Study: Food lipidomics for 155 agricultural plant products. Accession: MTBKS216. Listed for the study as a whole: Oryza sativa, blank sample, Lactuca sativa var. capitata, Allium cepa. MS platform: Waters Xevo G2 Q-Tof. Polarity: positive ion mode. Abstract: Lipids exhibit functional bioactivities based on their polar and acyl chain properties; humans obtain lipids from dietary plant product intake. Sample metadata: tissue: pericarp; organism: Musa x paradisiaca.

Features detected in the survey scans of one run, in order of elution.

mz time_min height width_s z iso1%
365.1068 0.22 1.0e4 3 - -
653.1479 0.24 2.5e4 5 1 33
121.0661 0.24 1.4e4 8 1 11
637.1726 0.24 1.1e4 7 - -
203.0546 0.24 8.1e3 5 - -
137.0610 0.24 7.6e3 8 - -
160.0773 0.24 6.3e3 5 1 9
138.0929 0.24 5.3e3 8 1 17
152.0716 0.24 4.4e3 8 - -
154.0881 0.24 3.5e3 8 1 20
579.1490 0.24 3.0e3 7 1 29
695.1567 0.28 9.2e4 5 1 34
393.1179 0.28 3.8e4 9 1 22
679.1833 0.28 3.3e4 7 1 33
674.2269 0.28 3.2e4 8 - -
351.1078 0.28 1.6e4 8 1 19
721.1918 0.28 1.0e4 8 - -
150.0564 0.28 6.2e3 7 - -
145.0483 0.28 4.0e3 9 - -
127.0401 0.28 3.4e3 8 - -
180.0875 0.28 3.1e3 8 - -
794.2860 0.31 1.1e4 8 - -
836.2938 0.31 6.0e3 8 - -
195.1023 0.31 4.0e3 9 1 17
715.2549 0.31 2.6e3 9 - -
166.0516 0.31 2.6e3 7 - -
194.0825 0.31 2.3e3 7 - -
633.2201 0.31 1.9e3 8 - -
716.2385 0.35 2.7e4 9 1 37
164.0355 0.35 3.3e3 8 - -
247.1330 0.35 2.4e3 5 - -
202.1234 0.35 2.0e3 5 - -
233.0811 0.37 4.4e3 8 1 13
269.2014 0.60 3.1e3 13 - -
225.1988 0.62 2.0e3 3 - -
225.1959 0.66 2.0e3 5 - -
267.1855 0.79 1.4e4 7 - -
268.1912 0.79 5.3e3 7 - -
269.1999 0.79 2.5e3 9 - -
205.0864 1.29 2.2e3 6 - -
279.1592 1.31 3.4e3 6 1 18
149.0236 1.31 8.9e3 6 1 10
518.3231 1.41 6.7e3 12 1 29
318.2991 1.49 3.5e4 7 1 23
353.2661 1.50 3.4e3 6 - -
298.2730 1.60 5.2e3 4 - -
521.3404 1.62 3.0e3 4 - -
478.2950 1.63 2.3e3 4 1 20
521.3417 1.68 4.0e3 5 - -
520.3383 1.71 1.2e4 12 - -
302.3043 1.72 5.5e3 4 1 19
521.3407 1.76 2.2e3 2 - -
545.3512 1.79 2.4e3 4 - -
546.3609 1.79 1.9e3 5 1 45
504.3223 1.80 1.2e4 4 1 37
487.2963 1.80 6.2e3 3 1 38
228.2312 1.83 2.7e3 4 - -
496.3377 1.92 4.6e4 5 1 26
344.3161 1.92 4.1e3 3 1 28
454.2918 1.93 1.3e4 5 1 24
346.3299 2.01 3.1e3 4 - -
522.3536 2.02 2.8e3 5 - -
326.3044 2.11 7.4e3 4 - -
344.3151 2.11 1.9e3 3 - -
566.3793 2.17 2.2e5 4 1 31
282.2787 2.26 2.9e3 4 - -
315.2517 2.28 3.1e4 4 1 19
241.1794 2.28 2.9e3 4 - -
259.1893 2.28 2.0e3 4 - -
301.2358 2.30 2.8e3 4 - -
256.2620 2.37 1.3e4 3 1 22
413.3604 2.40 1.2e4 3 1 28
524.3691 2.41 7.2e3 5 1 31
482.3240 2.42 1.9e3 3 - -
282.2780 2.50 6.3e3 3 1 16
600.4165 2.56 2.2e4 4 1 61
281.2125 2.64 2.3e3 4 - -
282.2205 2.65 1.7e4 3 1 23
445.3678 2.69 2.7e3 3 1 26
602.4269 2.69 1.9e3 4 - -
228.1948 2.71 1.1e4 3 1 17
600.4153 2.71 6.2e3 4 - -
601.4216 2.71 5.8e3 4 - -
193.1584 2.71 2.4e3 3 - -
211.1703 2.71 2.0e3 3 - -
284.2936 2.79 2.1e4 3 1 18
441.3928 2.81 9.5e3 3 - -
228.1957 2.84 1.2e4 3 1 13
244.1903 2.84 3.3e3 4 1 13
193.1575 2.84 2.4e3 4 - -
552.4029 2.89 2.6e3 3 1 30
589.4121 2.90 6.8e3 2 - -
590.4117 2.91 2.1e3 3 - -
310.3117 2.94 3.2e3 3 1 23
589.4140 2.96 2.5e3 2 - -
559.4003 2.97 3.0e3 3 1 36
583.3970 2.98 3.0e3 4 - -
578.4463 2.98 2.3e3 4 1 46
381.3517 2.99 4.0e3 3 1 33
600.4175 3.03 1.4e4 4 1 63
450.3585 3.10 2.4e3 10 1 35
413.2689 3.10 2.1e3 8 1 32
391.2845 3.11 4.0e4 7 1 31
167.0346 3.11 6.3e3 7 1 7
413.2643 3.11 2.2e3 6 1 30
149.0239 3.13 1.1e4 7 1 12
279.1592 3.13 5.7e3 7 1 18
584.4227 3.13 4.5e3 4 - -
209.0816 3.13 2.2e3 7 1 16
427.3571 3.16 3.9e3 4 - -
395.3669 3.17 1.0e4 4 1 36
592.4579 3.17 8.4e3 3 1 37
371.3160 3.17 4.4e3 5 - -
597.4131 3.18 4.1e3 5 1 40
469.4254 3.19 3.2e3 3 1 35
617.4401 3.24 1.4e4 6 1 42
429.3745 3.24 4.1e3 3 1 27
657.4331 3.24 2.3e3 5 1 30
383.3662 3.25 2.4e4 4 1 27
580.4552 3.25 1.4e4 4 1 35
312.3263 3.25 5.6e3 5 1 23
429.3699 3.25 5.2e3 7 - -
585.4135 3.25 4.7e3 5 - -
1147.8320 3.25 2.2e3 3 - -
395.3667 3.30 2.4e4 8 1 36
592.4569 3.30 2.3e4 6 - -
483.4040 3.30 1.9e3 4 - -
395.3644 3.32 1.7e4 9 - -
597.4110 3.32 3.3e3 6 - -
675.6783 3.34 4.5e3 5 - -
338.3414 3.35 5.3e4 5 1 26
584.4220 3.35 1.1e4 5 - -
585.4265 3.35 7.1e3 6 1 33
858.5329 3.38 3.0e3 4 - -
1176.8741 3.38 3.0e3 6 1 36
397.3821 3.41 6.4e4 6 1 34
594.4717 3.41 4.4e4 6 1 39
1170.9190 3.41 4.4e3 5 1 66
599.4251 3.43 4.8e3 8 - -
568.4261 3.48 3.4e4 5 1 50
551.4248 3.48 1.8e4 4 1 56
740.5211 3.50 1.2e4 8 1 43
399.3472 3.50 8.6e3 9 1 31
786.5297 3.50 2.0e3 7 - -
954.6153 3.52 1.7e5 7 - -
956.6202 3.52 3.4e4 6 - -
784.5328 3.52 2.3e3 6 - -
850.5439 3.55 3.9e4 6 - -
573.4868 3.55 2.8e4 6 - -
752.5222 3.55 4.4e3 8 1 69
960.5725 3.55 2.9e3 8 - -
778.5367 3.62 3.0e5 8 1 49
736.4902 3.62 4.4e4 10 1 47
781.5466 3.62 9.3e3 7 - -
696.5713 3.62 3.2e3 5 1 57
762.5278 3.65 1.5e4 7 - -
728.5213 3.65 1.3e4 9 1 44
745.5013 3.65 1.1e4 7 - -
686.4749 3.65 4.0e3 6 1 39
716.5276 3.65 2.1e3 9 - -
726.5084 3.69 4.7e3 11 1 36
766.5413 3.69 3.6e3 6 - -
767.5473 3.69 3.2e3 10 - -
956.6321 3.72 9.5e4 8 1 62
852.5588 3.72 2.8e4 10 - -
835.5331 3.72 2.6e4 8 - -
575.5031 3.72 2.3e4 12 1 41
754.5380 3.72 1.9e4 11 1 44
568.4251 3.72 4.0e3 8 - -
551.4283 3.72 3.0e3 6 - -
712.4878 3.76 1.9e3 15 - -
792.5614 3.79 2.4e5 8 1 50
614.4863 3.79 1.6e4 8 1 32
833.5880 3.79 8.5e3 8 - -
1556.0763 3.79 3.1e3 10 - -
595.4726 3.79 2.2e3 10 - -
780.5527 3.82 5.4e5 9 1 48
739.5101 3.82 4.8e4 9 - -
742.5379 3.82 2.5e4 9 1 47
764.5452 3.82 1.9e4 8 - -
427.3762 3.82 6.3e3 11 - -
838.6081 3.82 5.6e3 9 1 40
1465.0330 3.82 3.2e3 7 1 70
1520.0708 3.82 2.4e3 13 - -
447.3484 3.82 2.1e3 9 - -
932.6307 3.86 1.4e5 9 1 56
730.5379 3.86 1.5e4 9 1 50
688.4921 3.86 4.7e3 9 - -
958.6438 3.90 7.3e4 7 - -
429.3722 3.90 5.3e4 11 1 34
768.5546 3.90 6.9e3 11 1 53
806.5690 3.90 3.9e3 7 - -
445.3632 3.93 2.3e3 13 - -
1536.0859 3.93 1.9e3 6 - -
756.5505 3.97 8.1e5 10 1 46
794.5743 3.97 1.2e5 6 1 56
1470.0487 3.97 2.1e4 6 1 91
615.4949 3.97 1.9e4 6 - -
551.5019 3.97 1.7e4 13 - -
1512.0976 3.97 1.1e4 6 1 89
814.6048 3.97 5.9e3 13 1 44
1492.0582 3.97 5.4e3 6 1 35
714.5047 4.00 2.4e5 6 1 45
744.5511 4.00 2.0e4 9 1 43
1496.0660 4.00 1.3e4 6 - -
1538.1120 4.00 6.5e3 11 - -
1498.0660 4.00 5.0e3 6 - -
787.5784 4.00 3.9e3 6 - -
573.4846 4.00 3.8e3 8 - -
1540.1256 4.00 3.0e3 6 - -
743.5304 4.00 2.9e3 8 - -
1499.0889 4.00 2.4e3 6 - -
782.5665 4.04 3.4e5 11 1 49
740.5203 4.04 1.0e5 13 - -
702.5056 4.04 9.2e3 21 1 43
704.5150 4.04 4.4e3 9 1 39
840.6206 4.04 4.0e3 13 1 37
1522.0861 4.04 3.7e3 11 - -
766.5546 4.04 3.1e3 19 - -
577.5126 4.04 2.6e3 13 - -
934.6440 4.07 1.7e5 13 1 58
755.5653 4.07 4.0e3 13 - -
733.5545 4.11 4.7e3 7 - -
690.5025 4.11 2.6e3 13 - -
851.5933 4.11 2.4e3 9 1 17
770.5681 4.15 5.0e4 8 1 49
808.5796 4.15 1.1e4 11 1 39
728.5193 4.15 6.5e3 6 - -
1516.1261 4.18 1.8e4 8 1 89
758.4215 4.18 4.1e3 8 - -
1540.1470 4.18 2.2e3 8 1 57
758.5647 4.22 9.4e5 10 1 46
716.5185 4.22 3.7e5 8 1 46
796.5893 4.22 6.2e4 13 1 46
960.6576 4.22 6.1e4 8 1 58
1474.0801 4.22 3.1e4 8 1 90
910.6428 4.22 2.5e4 6 1 50
719.5272 4.22 8.5e3 11 - -
816.6204 4.22 7.3e3 19 1 49
575.5015 4.22 6.3e3 13 1 43
1500.0940 4.25 2.9e3 9 1 62
1459.0589 4.25 1.9e3 7 1 40
742.5346 4.33 3.9e4 12 1 45
937.6610 4.33 1.1e4 8 - -
579.5325 4.33 9.3e3 8 - -
430.3782 4.36 1.3e5 8 1 46
429.3712 4.36 7.7e4 8 - -
852.6065 4.36 6.3e3 8 - -
445.3657 4.36 5.8e3 6 1 23
768.5532 4.36 4.1e3 14 - -
784.5804 4.39 1.0e5 16 1 50
772.5853 4.39 3.7e4 16 1 52
578.5307 4.39 3.6e3 8 - -
788.6153 4.39 2.6e3 10 - -
734.5647 4.39 1.9e3 12 - -
962.6726 4.45 7.4e4 8 1 59
967.6280 4.45 4.9e3 6 - -
783.5757 4.45 4.1e3 12 - -
425.3763 4.49 1.7e5 9 1 35
442.4024 4.49 2.5e4 9 1 32
219.2108 4.49 2.0e4 9 - -
761.5847 4.49 1.3e4 12 1 26
718.5333 4.49 1.2e4 6 - -
407.3657 4.49 7.0e3 7 - -
301.2514 4.49 6.6e3 6 - -
205.1588 4.49 4.0e3 9 - -
205.1962 4.49 2.9e3 9 - -
867.7754 4.49 2.4e3 9 - -
283.2419 4.49 2.4e3 9 - -
770.6099 4.52 2.2e5 12 1 53
752.6000 4.52 7.7e4 9 - -
787.5639 4.52 1.3e4 9 - -
149.1338 4.52 2.3e3 9 - -
632.5229 4.56 6.9e4 6 1 42
594.5075 4.56 5.7e3 7 - -
828.6096 4.60 5.5e3 11 1 38
744.5525 4.63 3.0e4 6 1 51
798.6015 4.63 5.6e3 17 1 57
988.6947 4.63 3.1e3 7 1 75
786.5980 4.65 8.7e4 9 1 50
537.5338 4.68 1.2e4 4 1 39
785.5761 4.72 2.0e3 13 - -
964.6863 4.73 2.1e3 6 1 76
473.3969 4.75 5.1e3 7 1 26
490.4270 4.75 4.1e3 5 - -
766.6184 4.75 2.6e3 6 - -
649.5538 4.77 4.6e3 8 - -
608.5225 4.80 2.2e5 7 1 43
591.4970 4.80 3.4e4 7 1 44
613.4775 4.80 1.3e4 7 1 43
650.5653 4.80 1.0e4 9 - -
313.2719 4.80 9.0e3 9 - -
770.5685 4.80 8.9e3 7 1 49
573.4863 4.80 8.6e3 7 1 39
622.5391 4.80 6.6e3 8 - -
817.6579 4.80 6.4e3 6 1 24
629.4527 4.80 3.0e3 8 - -
634.5385 4.84 4.5e4 5 1 45
617.5137 4.84 4.9e3 5 - -
605.5584 4.84 3.7e3 7 - -
990.7091 4.86 4.6e3 6 1 63
995.6674 4.86 2.9e3 4 - -
996.6580 4.86 1.9e3 6 - -
812.6153 4.89 1.7e4 12 1 44
483.4376 4.91 3.1e3 5 1 29
746.5669 4.91 2.7e3 6 - -
610.1820 4.91 2.2e3 4 - -
584.5222 4.93 2.3e3 5 - -
801.6174 4.94 3.1e3 12 1 31
798.6421 4.97 2.3e4 5 1 52
780.6309 4.97 6.9e3 6 1 44
820.6251 4.97 4.1e3 6 1 43
463.4127 5.00 2.0e4 4 1 31
622.5396 5.02 6.5e3 5 1 47
430.3749 5.02 2.9e3 34 - -
830.6697 5.04 1.0e4 6 1 61
773.5958 5.04 2.0e3 11 - -
610.5391 5.06 2.0e5 6 1 41
663.4526 5.06 5.3e4 6 1 51
313.2736 5.06 2.1e4 6 - -
575.5023 5.06 1.7e4 8 1 39
680.4774 5.06 1.5e4 7 1 47
337.2737 5.06 1.4e4 6 1 20
615.4944 5.06 1.3e4 8 1 40
772.5826 5.06 1.2e4 6 1 54
721.5048 5.06 9.6e3 6 1 70
652.5813 5.06 8.0e3 7 1 44
624.5557 5.06 4.8e3 7 1 47
638.5684 5.06 4.2e3 7 1 42
651.5663 5.06 4.0e3 5 - -
631.4658 5.06 3.8e3 6 - -
680.5791 5.06 2.1e3 7 - -
263.2358 5.06 2.1e3 5 - -
1208.0167 5.10 2.3e3 6 - -
565.5653 5.15 1.1e4 6 1 39
814.6288 5.19 1.2e4 13 1 51
870.6300 5.22 2.0e3 5 - -
783.5842 5.23 2.6e3 17 - -
756.5549 5.23 2.5e3 13 - -
893.5348 5.23 2.3e3 9 - -
1001.7399 5.23 1.9e3 7 - -
636.5545 5.24 1.6e4 7 1 44
816.6362 5.24 2.4e3 13 - -
844.6847 5.28 9.9e4 6 1 50
682.6330 5.28 1.1e4 7 1 47
798.5984 5.28 8.6e3 7 1 17
395.3706 5.28 4.4e3 8 - -
866.6664 5.28 3.8e3 8 1 41
619.5304 5.28 2.3e3 7 1 41
870.6215 5.28 2.0e3 8 - -
580.5444 5.31 8.0e4 7 - -
545.5072 5.31 4.3e4 7 1 44
671.4149 5.31 1.1e4 7 - -
669.4162 5.31 1.0e4 7 - -
582.5501 5.31 8.9e3 7 - -
327.3049 5.31 5.8e3 7 - -
463.4277 5.31 4.4e3 7 1 37
203.1802 5.31 3.1e3 7 - -
625.5572 5.31 2.9e3 5 1 34
325.2921 5.31 2.6e3 9 1 30
205.1962 5.31 2.0e3 7 - -
587.5458 5.31 1.9e3 5 - -
852.6690 5.37 2.9e3 5 1 41
552.4308 5.38 4.9e3 13 - -
656.6135 5.38 2.7e3 3 - -
786.5892 5.38 2.0e3 2 - -
553.4356 5.39 2.0e3 16 - -
612.5553 5.40 5.5e3 4 1 47
840.6494 5.40 2.7e3 5 - -
848.6597 5.43 3.4e3 6 1 36
808.6640 5.44 5.3e3 4 1 54
826.6748 5.45 2.1e4 5 1 53
784.6565 5.45 7.0e3 6 1 54
663.5541 5.45 2.6e3 4 1 59
766.6326 5.45 2.2e3 7 - -
993.7646 5.45 1.9e3 8 - -
846.7011 5.46 5.9e3 4 1 63
976.7325 5.46 3.4e3 6 1 72
545.5110 5.46 3.3e3 6 - -
841.6506 5.46 2.4e3 3 - -
749.6193 5.47 6.1e3 5 1 61
545.5049 5.47 4.2e3 8 - -
767.6305 5.47 2.3e3 6 1 54
872.6360 5.49 3.7e3 14 1 68
782.5740 5.49 3.5e3 9 - -
858.6991 5.50 4.1e4 6 1 56
840.6626 5.50 7.9e3 7 1 53
783.5882 5.50 6.2e3 5 1 68
696.6485 5.50 4.7e3 5 1 39
815.6237 5.50 2.7e3 8 - -
880.6821 5.50 2.6e3 8 1 57
1002.7458 5.50 2.3e3 7 1 65
1019.7683 5.50 1.9e3 6 - -
491.4439 5.52 2.1e4 6 1 34
812.6131 5.52 1.1e4 6 1 49
1045.7558 5.52 3.1e3 5 - -
800.6117 5.55 1.7e4 6 1 65
638.5679 5.55 1.5e4 6 1 52
852.6668 5.55 9.9e3 6 1 62
1032.7482 5.55 3.2e3 6 - -
